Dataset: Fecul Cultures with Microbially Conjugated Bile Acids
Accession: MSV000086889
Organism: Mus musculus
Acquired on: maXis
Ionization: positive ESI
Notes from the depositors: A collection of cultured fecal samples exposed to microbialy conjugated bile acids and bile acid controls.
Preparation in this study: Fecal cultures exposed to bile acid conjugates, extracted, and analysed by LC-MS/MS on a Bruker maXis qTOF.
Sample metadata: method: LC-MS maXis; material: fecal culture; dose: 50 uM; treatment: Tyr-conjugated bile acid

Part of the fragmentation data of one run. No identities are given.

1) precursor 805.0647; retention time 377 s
357.2734 0.073
410.3192 0.057
415.2767 1.000
416.2800 0.192
433.2873 0.178

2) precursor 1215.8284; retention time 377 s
431.2531 0.316
432.2557 0.098
433.2490 0.044
823.5375 1.000
824.5427 0.448
825.5478 0.151
826.5452 0.060

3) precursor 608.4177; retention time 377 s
203.1763 0.045
211.0902 0.044
249.1782 0.046
340.2635 0.074
357.2744 1.000
358.2766 0.229
359.2828 0.055
449.2561 0.054
467.2619 0.047
608.4097 0.074

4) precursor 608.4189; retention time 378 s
195.1325 0.067
215.1752 0.044
357.2762 1.000
358.2836 0.260
449.2508 0.077
467.2794 0.041
608.4263 0.042

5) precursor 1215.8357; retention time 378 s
431.2505 0.306
432.2583 0.091
433.2631 0.053
823.5363 1.000
824.5441 0.590
825.5489 0.175

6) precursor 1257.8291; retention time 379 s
471.2225 0.044
473.2390 1.000
474.2395 0.254
475.2373 0.312
476.2423 0.068
865.5351 0.201
866.5416 0.125
867.5334 0.075

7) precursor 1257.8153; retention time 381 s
471.2255 0.194
473.2377 1.000
474.2444 0.288
475.2391 0.256
829.5353 0.076
863.5193 0.117
864.5330 0.088
865.5276 0.250
866.5297 0.126
867.5335 0.101

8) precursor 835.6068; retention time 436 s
137.0537 0.151
164.9120 0.062
184.0717 0.665
296.1943 0.066
325.1954 0.061
371.2947 0.090
372.3069 0.083
429.2915 1.000
430.2951 0.353
447.3040 0.195

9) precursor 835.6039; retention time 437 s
138.0538 0.054
184.0713 0.693
185.0753 0.084
371.3087 0.053
427.2241 0.065
429.2950 1.000
430.2898 0.115
447.2966 0.177
448.3067 0.066
487.2404 0.055

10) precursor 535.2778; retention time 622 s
95.0838 0.092
107.0835 0.101
123.0755 0.096
223.0968 0.092
281.2949 0.229
282.2768 1.000
283.2857 0.107
299.3063 0.193
307.1828 0.096
347.2567 0.089

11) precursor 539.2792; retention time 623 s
123.0397 0.124
179.1041 0.145
193.0838 0.101
223.0963 0.108
237.1108 0.105
281.2940 0.248
282.2788 1.000
283.2818 0.288
299.3081 0.157
300.3042 0.089

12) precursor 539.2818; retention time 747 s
137.0552 0.126
179.0671 0.091
181.0846 0.147
207.0991 0.114
237.1097 0.114
252.2660 0.100
264.2677 1.000
265.2652 0.208
277.1454 0.089
391.2490 0.093

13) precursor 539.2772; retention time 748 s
123.0418 0.213
181.0808 0.177
193.0743 0.206
195.0956 0.133
239.0872 0.132
252.2664 0.177
264.2668 1.000
265.2726 0.224
295.1470 0.161
539.2809 0.391

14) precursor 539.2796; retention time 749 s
163.0712 0.145
181.0851 0.160
193.0811 0.155
195.0990 0.144
223.0951 0.142
237.1082 0.133
264.2652 1.000
265.1014 0.153
297.1298 0.118
309.1301 0.190

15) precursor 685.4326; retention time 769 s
123.0390 0.141
137.0545 0.113
163.0714 0.075
164.0785 0.065
181.0794 0.077
197.0779 0.065
209.0683 0.085
237.1089 0.072
285.1253 0.061
685.4318 1.000

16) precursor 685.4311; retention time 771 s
123.0379 0.038
137.0543 0.108
181.0849 0.057
197.0739 0.034
223.0908 0.037
253.0981 0.044
279.1919 0.033
343.1773 0.035
369.1801 0.033
685.4315 1.000

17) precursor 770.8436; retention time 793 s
158.9608 0.125
226.9463 1.000
227.9489 0.056
294.9340 0.100
362.9184 0.269
430.9028 0.125

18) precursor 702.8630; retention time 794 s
140.0654 0.046
158.9613 0.202
226.9500 1.000
227.9556 0.103
294.9413 0.105
362.9256 0.266
430.9092 0.122
501.2602 0.048
536.8916 0.044
563.5072 0.097
